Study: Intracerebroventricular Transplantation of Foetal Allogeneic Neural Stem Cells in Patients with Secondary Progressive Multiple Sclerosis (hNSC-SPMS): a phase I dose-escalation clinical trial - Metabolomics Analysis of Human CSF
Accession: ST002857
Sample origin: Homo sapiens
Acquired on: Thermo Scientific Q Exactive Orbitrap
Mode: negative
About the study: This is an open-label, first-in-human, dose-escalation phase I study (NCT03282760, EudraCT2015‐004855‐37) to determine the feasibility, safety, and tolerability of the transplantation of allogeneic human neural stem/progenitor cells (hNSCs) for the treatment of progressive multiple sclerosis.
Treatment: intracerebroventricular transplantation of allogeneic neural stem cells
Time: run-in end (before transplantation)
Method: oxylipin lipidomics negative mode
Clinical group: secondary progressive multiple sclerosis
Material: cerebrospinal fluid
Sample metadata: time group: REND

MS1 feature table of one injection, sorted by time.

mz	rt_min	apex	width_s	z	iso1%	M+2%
297.9010	1.61	2.4e4	19	-	-	-
170.0928	1.62	4.3e4	62	-	-	-
198.9359	1.62	2.4e4	33	-	-	-
175.0870	1.62	2.2e4	32	-	-	-
105.0445	1.63	7.3e4	71	-	-	-
168.1135	1.63	5.0e4	62	-	-	-
131.0604	1.63	4.4e4	69	-	-	-
193.0977	1.63	4.2e4	66	-	-	-
202.9645	1.63	2.0e4	8	-	-	-
151.0504	1.64	1.2e5	68	-	-	-
194.0930	1.64	1.1e5	61	-	-	-
206.0931	1.64	8.6e4	63	-	-	-
208.1088	1.64	7.4e4	62	-	-	-
151.0868	1.64	5.6e4	67	-	-	-
232.1091	1.64	3.2e4	59	-	-	-
128.0706	1.64	3.0e4	78	-	-	-
172.0509	1.64	2.6e4	27	-	-	-
212.0936	1.64	1.9e4	7	-	-	-
152.9036	1.64	1.9e4	5	-	-	-
179.0708	1.64	1.9e4	8	-	-	-
204.9656	1.64	1.9e4	3	-	-	-
127.8691	1.64	3.3e4	23	-	-	-
233.9466	1.64	3.2e4	35	-	-	-
185.0424	1.64	1.9e4	9	-	-	-
285.0656	1.64	1.9e4	2	-	-	-
183.9122	1.65	2.8e4	41	-	-	-
213.0015	1.66	2.0e4	9	-	-	-
126.0549	1.66	1.4e5	74	-	-	-
224.1039	1.66	3.2e4	58	-	-	-
132.0656	1.66	2.6e4	40	-	-	-
167.0818	1.67	9.5e4	64	-	-	-
218.0933	1.67	3.8e4	60	-	-	-
163.0506	1.67	2.6e4	23	-	-	-
237.0993	1.67	2.5e4	23	-	-	-
150.0664	1.68	2.9e5	69	-	-	-
187.0065	1.68	2.6e5	8	-	-	-
182.0929	1.68	8.1e4	64	-	-	-
180.0772	1.68	6.7e4	64	-	-	-
183.0769	1.68	6.6e4	67	-	-	-
247.1201	1.68	4.9e4	62	-	-	-
157.0611	1.68	4.1e4	65	-	-	-
236.1041	1.68	4.0e4	61	-	-	-
209.0929	1.68	3.3e4	58	-	-	-
181.0720	1.68	2.1e4	17	-	-	-
129.0658	1.68	4.0e4	56	-	-	-
146.0813	1.68	3.6e4	65	-	-	-
196.8942	1.68	3.4e4	71	-	-	-
239.9030	1.69	4.7e4	37	-	-	-
181.8968	1.70	3.0e4	37	-	-	-
264.1356	1.70	2.2e4	5	-	-	-
208.0725	1.70	2.0e4	10	-	-	-
168.0771	1.70	6.5e4	66	-	-	-
192.0773	1.70	6.3e4	63	-	-	-
212.1038	1.70	3.0e4	47	-	-	-
197.9019	1.70	2.5e4	21	-	-	-
137.0457	1.70	2.4e4	30	-	-	-
125.8913	1.70	1.9e4	4	-	-	-
143.0453	1.71	9.5e4	71	-	-	-
141.0659	1.71	8.6e4	75	-	-	-
198.0880	1.71	3.8e4	62	-	-	-
210.0881	1.71	3.6e4	62	-	-	-
250.1198	1.71	2.4e4	11	-	-	-
188.0098	1.71	2.3e4	5	-	-	-
227.1039	1.71	1.9e4	7	-	-	-
161.8933	1.72	4.3e4	73	-	-	-
171.0768	1.72	4.0e4	57	-	-	-
365.8883	1.72	2.6e4	19	-	-	-
114.0741	1.72	2.2e4	105	-	-	-
263.1153	1.72	2.2e4	10	-	-	-
207.9308	1.72	1.3e5	61	-	-	-
191.0821	1.72	3.5e4	63	-	-	-
143.0816	1.72	3.5e4	58	-	-	-
209.1041	1.72	2.9e4	51	-	-	-
205.0727	1.73	3.5e4	33	-	-	-
202.1081	1.73	3.0e4	57	-	-	-
136.0158	1.73	2.3e4	5	-	-	-
309.8566	1.73	2.2e4	5	-	-	-
245.9832	1.73	2.1e4	8	-	-	-
103.0136	1.73	2.0e4	13	-	-	-
217.0727	1.73	2.0e4	14	-	-	-
135.0190	1.73	1.9e4	12	-	-	-
153.0661	1.74	9.3e4	66	-	-	-
220.1090	1.74	6.4e4	61	-	-	-
151.0392	1.74	3.3e4	9	-	-	-
141.0296	1.74	2.6e4	48	-	-	-
129.0294	1.74	1.9e4	6	-	-	-
150.0299	1.74	3.1e4	38	-	-	-
256.1304	1.74	2.1e4	12	-	-	-
138.0550	1.75	1.2e5	66	-	-	-
257.9137	1.75	2.4e4	35	-	-	-
135.0553	1.76	8.9e4	66	-	-	-
235.1200	1.76	4.8e4	62	-	-	-
231.0883	1.76	3.2e4	29	-	-	-
176.0459	1.76	2.7e4	23	-	-	-
251.1151	1.76	2.5e4	27	-	-	-
225.8971	1.76	2.3e4	15	-	-	-
200.0825	1.76	2.1e4	24	-	-	-
115.0290	1.76	2.0e4	4	-	-	-
202.9644	1.76	1.8e4	6	-	-	-
145.9298	1.77	3.6e4	55	-	-	-
310.8545	1.77	2.7e4	30	-	-	-
260.1155	1.77	2.5e4	22	-	-	-
307.8561	1.77	2.3e4	19	-	-	-
232.9977	1.78	5.1e4	131	-	-	-
164.9304	1.78	3.6e4	37	-	-	-
231.9675	1.78	2.2e4	21	-	-	-
226.0240	1.78	2.1e4	4	-	-	-
235.9444	1.78	1.0e5	66	-	-	-
281.9502	1.78	2.4e4	36	-	-	-
123.9453	1.78	2.0e4	18	-	-	-
177.1026	1.78	1.9e4	17	-	-	-
156.0769	1.78	1.9e4	8	-	-	-
204.0775	1.79	3.3e4	63	-	-	-
149.0347	1.79	3.1e4	38	-	-	-
190.0617	1.79	2.9e4	30	-	-	-
129.0448	1.79	2.7e4	60	-	-	-
158.0351	1.79	2.6e4	24	-	-	-
167.0456	1.79	2.0e4	4	-	-	-
327.9743	1.80	2.0e4	8	-	-	-
253.9552	1.80	5.8e4	60	-	-	-
191.0568	1.80	3.0e4	24	-	-	-
214.0733	1.80	2.5e4	23	-	-	-
188.0824	1.81	6.7e4	67	-	-	-
274.1314	1.81	2.9e4	25	-	-	-
258.1361	1.81	2.3e4	13	-	-	-
237.1357	1.81	2.1e4	14	-	-	-
235.9182	1.81	2.1e4	2	-	-	-
175.0870	1.81	2.1e4	20	-	-	-
246.0999	1.81	1.9e4	8	-	-	-
196.1087	1.82	6.1e4	63	-	-	-
119.0603	1.82	5.0e4	70	-	-	-
194.9238	1.82	3.6e4	84	-	-	-
200.0935	1.82	3.1e4	28	-	-	-
269.1510	1.82	1.9e4	6	-	-	-
198.0780	1.82	3.7e4	27	-	-	-
221.1042	1.83	6.6e4	61	-	-	-
245.1041	1.83	3.8e4	32	-	-	-
249.1358	1.83	3.2e4	62	-	-	-
117.0447	1.83	2.6e4	32	-	-	-
176.0823	1.84	1.1e5	64	-	-	-
206.0819	1.84	3.6e4	9	-	-	-
158.0715	1.84	3.6e4	30	-	-	-
190.0729	1.84	3.0e4	30	-	-	-
135.0666	1.84	2.9e4	64	-	-	-
228.0889	1.84	2.8e4	27	-	-	-
195.0883	1.84	2.2e4	26	-	-	-
396.8912	1.84	2.1e4	24	-	-	-
131.0354	1.84	1.5e5	28	-	-	-
149.9359	1.84	1.2e5	136	-	-	-
196.9714	1.84	2.8e4	29	-	-	-
213.0253	1.84	2.1e4	4	-	-	-
147.0667	1.85	1.1e5	32	-	-	-
194.9732	1.85	6.0e4	66	-	-	-
137.8913	1.85	1.9e4	29	-	-	-
204.1139	1.86	4.7e4	67	-	-	-
147.9566	1.86	3.7e4	78	-	-	-
183.0668	1.86	3.1e4	32	-	-	-
165.0549	1.86	2.8e4	8	-	-	-
236.0931	1.86	2.5e4	5	-	-	-
190.9493	1.86	2.4e4	42	-	-	-
174.0773	1.86	2.3e4	25	-	-	-
155.9019	1.86	2.1e4	19	-	-	-
162.0776	1.86	2.0e4	9	-	-	-
159.0668	1.86	1.3e5	34	-	-	-
191.0933	1.86	1.1e5	62	-	-	-
233.1044	1.86	5.0e4	63	-	-	-
134.0713	1.86	4.4e4	65	-	-	-
230.1045	1.86	3.7e4	30	-	-	-
231.1249	1.86	3.7e4	66	-	-	-
219.1249	1.86	3.5e4	62	-	-	-
213.0773	1.86	3.3e4	51	-	-	-
275.1516	1.86	3.1e4	54	-	-	-
256.1206	1.86	2.9e4	32	-	-	-
227.0040	1.86	2.6e4	2	-	-	-
212.0937	1.86	2.5e4	12	-	-	-
262.1312	1.86	2.1e4	7	-	-	-
235.9183	1.86	2.0e4	33	-	-	-
270.1362	1.86	1.9e4	7	-	-	-
164.0709	1.86	1.9e4	2	-	-	-
225.0074	1.87	2.5e5	3	-	-	-
217.1092	1.87	1.1e5	62	-	-	-
186.0779	1.87	6.0e4	18	-	-	-
202.0982	1.87	5.8e4	65	-	-	-
111.0551	1.87	5.4e4	67	-	-	-
185.0818	1.87	5.1e4	109	-	-	-
226.0067	1.87	3.8e4	2	-	-	-
127.0389	1.87	3.6e4	87	-	-	-
204.0887	1.87	2.9e4	29	-	-	-
223.1198	1.87	2.8e4	57	-	-	-
218.1044	1.87	2.6e4	55	-	-	-
210.0781	1.87	2.5e4	7	-	-	-
184.0621	1.87	2.3e4	7	-	-	-
186.0667	1.87	2.2e4	6	-	-	-
214.0982	1.87	2.2e4	5	-	-	-
165.0854	1.87	1.9e4	3	-	-	-
146.0714	1.88	8.7e4	67	-	-	-
118.9257	1.88	8.1e4	74	-	-	-
147.9203	1.88	7.1e4	108	-	-	-
215.0930	1.88	6.8e4	79	-	-	-
191.9467	1.88	4.7e4	118	-	-	-
232.1202	1.88	3.5e4	31	-	-	-
122.0712	1.88	3.0e4	55	-	-	-
242.1046	1.88	2.6e4	24	-	-	-
131.0432	1.88	2.5e4	36	-	-	-
180.1135	1.88	2.5e4	17	-	-	-
169.0506	1.88	2.2e4	15	-	-	-
327.9225	1.88	1.9e4	27	-	-	-
166.0978	1.88	1.1e5	62	-	-	-
203.0934	1.88	1.0e5	64	-	-	-
190.0980	1.88	1.0e5	64	-	-	-
229.1092	1.88	7.1e4	71	-	-	-
108.0554	1.88	2.6e4	37	-	-	-
323.8846	1.88	2.1e4	86	-	-	-
127.0866	1.89	2.1e5	65	-	-	-
125.0709	1.89	2.1e5	64	-	-	-
123.0552	1.89	2.1e5	74	-	-	-
164.0821	1.89	1.7e5	65	-	-	-
205.1091	1.89	1.0e5	62	-	-	-
176.0922	1.89	4.7e4	35	-	-	-
161.0825	1.89	4.2e4	33	-	-	-
154.0977	1.89	3.7e4	67	-	-	-
179.0931	1.89	3.6e4	63	-	-	-
244.1204	1.89	3.4e4	31	-	-	-
259.1201	1.89	3.4e4	65	-	-	-
199.0621	1.89	2.3e4	16	-	-	-
192.9283	1.90	7.8e4	137	-	-	-
193.1090	1.90	4.6e4	61	-	-	-
255.0877	1.90	3.1e4	6	-	-	-
263.1516	1.90	2.3e4	19	-	-	-
207.1247	1.90	2.2e4	26	-	-	-
226.9661	1.90	2.2e4	25	-	-	-
165.0186	1.90	4.7e4	40	-	-	-
136.8935	1.90	4.0e4	87	-	-	-
238.9316	1.90	2.0e4	64	-	-	-
193.9262	1.91	1.1e5	112	-	-	-
140.0581	1.91	3.3e4	65	-	-	-
228.9420	1.91	1.9e4	25	-	-	-
118.0498	1.92	5.3e4	64	-	-	-
365.8885	1.92	2.0e4	13	-	-	-
118.9651	1.94	2.3e4	46	-	-	-
236.9121	1.94	2.2e4	23	-	-	-
243.0182	1.94	5.9e4	3	-	-	-
200.1288	1.94	3.6e4	5	-	-	-
148.9178	1.94	3.4e4	93	-	-	-
225.0738	1.94	2.2e4	5	-	-	-
157.0861	1.95	1.3e5	38	-	-	-
197.0816	1.95	2.2e4	43	-	-	-
116.0341	1.95	2.0e4	4	-	-	-
175.8610	1.96	2.2e4	23	-	-	-
144.9224	1.98	4.8e4	102	-	-	-
174.8632	1.99	2.2e4	41	-	-	-
141.0547	2.01	2.1e4	97	-	-	-
209.8223	2.01	2.1e4	18	-	-	-
226.9972	2.02	3.4e4	26	-	-	-
155.1068	2.02	3.0e4	19	-	-	-
583.2567	2.02	2.4e4	2	-	-	-
273.0983	2.05	3.8e4	24	-	-	-
288.0894	2.05	2.1e4	2	-	-	-
224.0928	2.06	2.4e4	24	-	-	-
389.0918	2.07	2.9e4	4	-	-	-
273.1352	2.07	2.8e4	57	-	-	-
154.9952	2.07	2.1e4	56	-	-	-
297.1345	2.08	5.9e4	6	-	-	-
343.1400	2.08	5.6e4	3	-	-	-
216.8535	2.08	4.1e4	98	-	-	-
144.0445	2.08	3.9e4	90	-	-	-
135.0441	2.11	6.5e4	151	-	-	-
127.0753	2.11	2.1e4	36	-	-	-
229.0688	2.12	2.2e4	70	-	-	-
249.9782	2.12	1.0e5	9	-	-	-
155.0704	2.14	2.8e4	66	-	-	-
173.0813	2.14	7.9e4	78	-	-	-
313.1294	2.14	2.2e4	21	-	-	-
310.9633	2.15	5.3e4	6	-	-	-
301.9318	2.15	5.0e4	6	-	-	-
168.9885	2.15	2.7e4	18	-	-	-
321.9999	2.15	2.7e4	9	-	-	-
335.8886	2.15	2.3e4	5	-	-	-
292.9869	2.15	2.1e4	45	-	-	-
125.0596	2.15	1.9e4	10	-	-	-
299.9347	2.16	1.3e5	6	-	-	-
307.9843	2.16	1.1e5	6	-	-	-
253.0151	2.16	8.3e4	4	-	-	-
254.9368	2.16	6.8e4	4	-	-	-
227.0156	2.16	6.4e4	4	-	-	-
278.9944	2.16	5.1e4	4	-	-	-
359.9461	2.16	5.0e4	5	-	-	-
241.1085	2.16	4.0e4	39	-	-	-
265.9653	2.16	4.0e4	3	-	-	-
261.1352	2.16	3.9e4	29	-	-	-
169.0862	2.16	3.4e4	70	-	-	-
345.1559	2.16	2.9e4	6	-	-	-
349.9173	2.16	2.5e4	5	-	-	-
266.9625	2.16	2.4e4	2	-	-	-
256.0095	2.16	2.3e4	2	-	-	-
324.9253	2.16	2.2e4	3	-	-	-
148.9487	2.16	2.2e4	81	-	-	-
264.9660	2.16	2.9e5	4	-	-	-
211.0460	2.16	2.5e5	3	-	-	-
255.0108	2.16	2.4e5	4	-	-	-
431.9615	2.16	1.7e5	4	1	17	-
281.0101	2.16	1.3e5	4	-	-	-
289.1660	2.16	1.1e5	3	-	-	-
382.0054	2.16	1.1e5	3	1	26	-
310.9314	2.16	1.0e5	4	-	-	-
220.9756	2.16	9.8e4	4	-	-	-
451.9882	2.16	9.6e4	3	1	31	-
247.9633	2.16	8.6e4	4	-	-	-
243.1238	2.16	7.6e4	11	-	-	-
375.0536	2.16	7.3e4	2	-	-	-
419.9775	2.16	6.9e4	3	-	-	-
267.9641	2.16	6.4e4	4	-	-	-
355.0472	2.16	6.0e4	3	-	-	-
227.0924	2.16	5.7e4	17	-	-	-
223.9738	2.16	5.6e4	4	-	-	-
308.9306	2.16	5.4e4	4	-	-	-
407.9843	2.16	4.7e4	4	-	-	-
289.9060	2.16	4.6e4	5	-	-	-
304.9327	2.16	4.5e4	4	-	-	-
499.9494	2.16	3.9e4	4	-	-	-
421.9744	2.16	3.4e4	2	-	-	-
326.9255	2.16	3.1e4	5	-	-	-
306.9308	2.16	3.1e4	2	-	-	-
291.9032	2.16	2.9e4	4	-	-	-
441.9592	2.16	2.7e4	2	-	-	-
427.9900	2.16	2.4e4	3	-	-	-
256.9336	2.16	2.3e4	3	-	-	-
327.1451	2.16	2.1e4	21	-	-	-
378.9187	2.16	2.0e4	68	-	-	-
269.1033	2.16	1.9e4	5	-	-	-
272.9737	2.16	1.9e4	4	-	-	-
167.0368	2.17	1.6e5	38	-	-	-
307.9479	2.17	1.2e5	5	-	-	-
166.0433	2.17	1.0e5	11	-	-	-
118.9256	2.17	7.5e4	7	-	-	-
307.9320	2.17	5.6e4	3	-	-	-
209.0666	2.17	4.2e4	75	-	-	-
271.1191	2.17	3.2e4	27	-	-	-
312.9345	2.17	3.0e4	3	-	-	-
229.0113	2.17	2.6e4	4	-	-	-
357.1554	2.17	2.4e4	11	-	-	-
381.0265	2.17	2.3e4	3	-	-	-
305.9689	2.17	2.3e4	3	-	-	-
262.9705	2.17	1.9e4	3	-	-	-
471.2239	2.18	3.5e4	2	-	-	-
496.0146	2.18	2.2e4	3	-	-	-
323.1503	2.18	2.0e4	3	-	-	-
541.2658	2.18	1.0e5	3	1	30	-
311.9604	2.18	3.0e4	5	-	-	-
307.9685	2.18	3.0e4	5	-	-	-
279.0308	2.18	2.3e4	5	-	-	-
149.0598	2.18	2.0e4	30	-	-	-
315.9291	2.18	1.9e4	3	-	-	-
355.9875	2.19	6.7e4	6	-	-	-
281.9685	2.19	5.1e4	7	-	-	-
213.1129	2.19	4.6e4	31	-	-	-
285.1346	2.19	2.6e4	25	-	-	-
121.0283	2.20	1.1e5	150	-	-	-
225.1129	2.20	3.1e4	23	-	-	-
197.1177	2.20	2.3e4	71	-	-	-
269.1397	2.20	2.6e4	25	-	-	-
256.2364	2.20	2.0e4	15	-	-	-
167.0705	2.20	2.0e4	36	-	-	-
407.2077	2.21	3.1e4	2	-	-	-
224.0120	2.22	9.7e4	2	-	-	-
185.0422	2.22	2.8e4	79	-	-	-
211.0973	2.23	3.5e4	14	-	-	-
645.1310	2.23	3.2e4	96	-	-	-
275.1508	2.23	2.0e4	4	-	-	-
138.0186	2.24	6.5e4	4	-	-	-
315.1452	2.24	2.2e4	25	-	-	-
187.0969	2.24	2.2e5	15	1	10	-
214.1445	2.24	1.6e5	3	-	-	-
118.9256	2.24	7.3e4	5	-	-	-
182.1179	2.24	1.8e4	76	-	-	-
539.2501	2.25	6.2e4	2	-	-	-
183.1020	2.25	3.1e4	48	-	-	-
137.0234	2.25	2.9e4	135	-	-	-
141.0910	2.25	2.1e4	38	-	-	-
287.0446	2.26	1.4e5	2	-	-	-
227.0041	2.26	1.2e5	2	-	-	-
291.0160	2.26	8.4e4	2	-	-	-
495.2237	2.26	7.5e4	3	1	28	-
485.9776	2.26	6.5e4	2	-	-	-
199.0971	2.26	5.5e4	41	-	-	-
459.9992	2.26	5.1e4	2	-	-	-
658.1584	2.26	4.0e4	98	-	-	-
298.9541	2.26	3.4e4	1	-	-	-
171.0192	2.26	3.3e4	146	-	-	-
362.2186	2.26	2.6e4	1	-	-	-
199.0219	2.26	2.4e4	31	-	-	-
269.1509	2.26	2.4e4	86	-	-	-
732.1776	2.26	2.3e4	68	-	-	-
330.9265	2.26	1.9e4	2	-	-	-
374.0448	2.26	1.9e4	2	-	-	-
277.0157	2.26	2.1e5	2	-	-	-
535.9968	2.26	1.8e5	2	1	38	24
226.0065	2.26	1.7e5	2	-	-	-
242.0377	2.26	1.7e5	3	-	-	-
329.9273	2.26	1.6e5	3	-	-	-
